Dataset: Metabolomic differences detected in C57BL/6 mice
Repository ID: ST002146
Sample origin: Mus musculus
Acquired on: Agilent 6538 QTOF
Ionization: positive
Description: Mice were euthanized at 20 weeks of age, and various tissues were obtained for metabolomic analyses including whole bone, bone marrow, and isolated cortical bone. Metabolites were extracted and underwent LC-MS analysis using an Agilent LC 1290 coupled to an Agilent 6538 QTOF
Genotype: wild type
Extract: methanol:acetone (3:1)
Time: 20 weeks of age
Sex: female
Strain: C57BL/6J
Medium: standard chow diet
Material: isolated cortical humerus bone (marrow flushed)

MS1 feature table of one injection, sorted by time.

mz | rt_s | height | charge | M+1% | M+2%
588.529 | 113 | 1.7e3 | - | - | -
644.585 | 113 | 1.7e3 | - | - | -
957.525 | 113 | 1.6e3 | - | - | -
345.145 | 113 | 1.2e3 | - | - | -
560.497 | 115 | 5.8e3 | - | - | -
668.583 | 115 | 5.0e3 | 1 | 42 | -
412.237 | 115 | 3.0e3 | - | - | -
672.618 | 115 | 3.0e3 | 1 | 41 | -
628.485 | 115 | 2.6e3 | - | - | -
648.618 | 115 | 2.3e3 | - | - | -
428.364 | 115 | 2.3e3 | - | - | -
388.235 | 115 | 1.9e3 | - | - | -
109.081 | 115 | 1.4e3 | - | - | -
770.464 | 116 | 3.6e3 | - | - | -
670.419 | 116 | 3.4e3 | - | - | -
275.141 | 116 | 3.1e3 | - | - | -
162.992 | 116 | 3.1e3 | - | - | -
303.171 | 116 | 2.9e3 | - | - | -
648.627 | 116 | 2.3e3 | - | - | -
538.511 | 116 | 1.9e3 | - | - | -
520.506 | 116 | 1.7e3 | - | - | -
389.243 | 116 | 1.6e3 | - | - | -
367.230 | 116 | 1.5e3 | - | - | -
307.059 | 116 | 1.5e3 | - | - | -
646.609 | 116 | 1.3e3 | - | - | -
574.424 | 116 | 1.3e3 | - | - | -
177.107 | 117 | 6.8e3 | - | - | -
502.315 | 117 | 5.9e3 | 1 | 26 | -
242.277 | 117 | 5.6e3 | - | - | -
329.043 | 117 | 5.3e3 | - | - | -
429.163 | 117 | 5.2e3 | - | - | -
360.357 | 117 | 3.3e3 | 1 | 34 | -
332.972 | 117 | 3.1e3 | - | - | -
371.018 | 117 | 2.7e3 | - | - | -
191.024 | 117 | 2.7e3 | - | - | -
463.049 | 117 | 2.7e3 | - | - | -
142.979 | 117 | 2.3e3 | - | - | -
650.639 | 117 | 1.6e3 | - | - | -
326.373 | 119 | 4.9e3 | - | - | -
364.164 | 119 | 3.8e3 | - | - | -
342.328 | 119 | 2.6e3 | - | - | -
330.995 | 119 | 2.0e3 | - | - | -
522.594 | 119 | 1.9e3 | - | - | -
394.234 | 119 | 1.8e3 | - | - | -
168.097 | 119 | 1.5e3 | - | - | -
377.024 | 119 | 1.4e3 | - | - | -
167.152 | 119 | 1.2e3 | - | - | -
178.127 | 119 | 1.2e3 | - | - | -
576.351 | 120 | 8.5e3 | 1 | 33 | -
553.275 | 120 | 8.4e3 | 1 | 30 | -
414.981 | 120 | 6.4e3 | - | - | -
668.592 | 120 | 3.8e3 | - | - | -
392.999 | 120 | 3.6e3 | - | - | -
342.334 | 120 | 3.1e3 | - | - | -
857.513 | 120 | 3.1e3 | 1 | 48 | -
482.964 | 120 | 2.9e3 | - | - | -
501.357 | 120 | 1.6e3 | - | - | -
873.546 | 120 | 1.6e3 | - | - | -
875.502 | 120 | 1.4e3 | - | - | -
276.938 | 120 | 1.4e3 | - | - | -
843.556 | 122 | 6.7e3 | - | - | -
832.651 | 122 | 6.1e3 | 1 | 58 | -
324.241 | 122 | 5.9e3 | - | - | -
474.283 | 122 | 5.8e3 | 1 | 42 | -
926.628 | 122 | 4.7e3 | 1 | 62 | -
369.425 | 122 | 4.7e3 | - | - | -
854.572 | 122 | 4.3e3 | 1 | 63 | -
398.985 | 122 | 4.1e3 | - | - | -
284.326 | 122 | 3.6e3 | - | - | -
298.340 | 122 | 3.5e3 | - | - | -
460.986 | 122 | 2.8e3 | - | - | -
312.359 | 122 | 2.6e3 | - | - | -
528.974 | 122 | 2.6e3 | - | - | -
830.635 | 122 | 2.3e3 | - | - | -
896.618 | 122 | 2.0e3 | 1 | 68 | -
834.669 | 123 | 6.6e3 | 1 | 58 | -
450.282 | 123 | 4.1e3 | - | - | -
219.987 | 123 | 3.9e3 | - | - | -
277.100 | 123 | 3.5e3 | - | - | -
550.954 | 123 | 2.8e3 | - | - | -
325.243 | 123 | 2.3e3 | - | - | -
493.113 | 123 | 2.2e3 | - | - | -
441.257 | 123 | 1.9e3 | - | - | -
501.349 | 123 | 1.9e3 | - | - | -
496.819 | 123 | 1.8e3 | - | - | -
264.075 | 124 | 5.0e3 | - | - | -
806.635 | 124 | 4.7e3 | 1 | 53 | -
970.653 | 124 | 3.8e3 | 1 | 54 | -
620.376 | 124 | 3.3e3 | - | - | -
340.387 | 124 | 2.7e3 | - | - | -
814.487 | 124 | 2.0e3 | - | - | -
686.926 | 124 | 1.8e3 | - | - | -
942.628 | 124 | 1.5e3 | - | - | -
366.330 | 124 | 1.5e3 | - | - | -
296.205 | 124 | 1.5e3 | - | - | -
992.573 | 124 | 1.3e3 | - | - | -
519.316 | 124 | 1.2e3 | - | - | -
422.939 | 126 | 4.9e3 | - | - | -
722.551 | 126 | 4.3e3 | - | - | -
335.165 | 126 | 3.6e3 | - | - | -
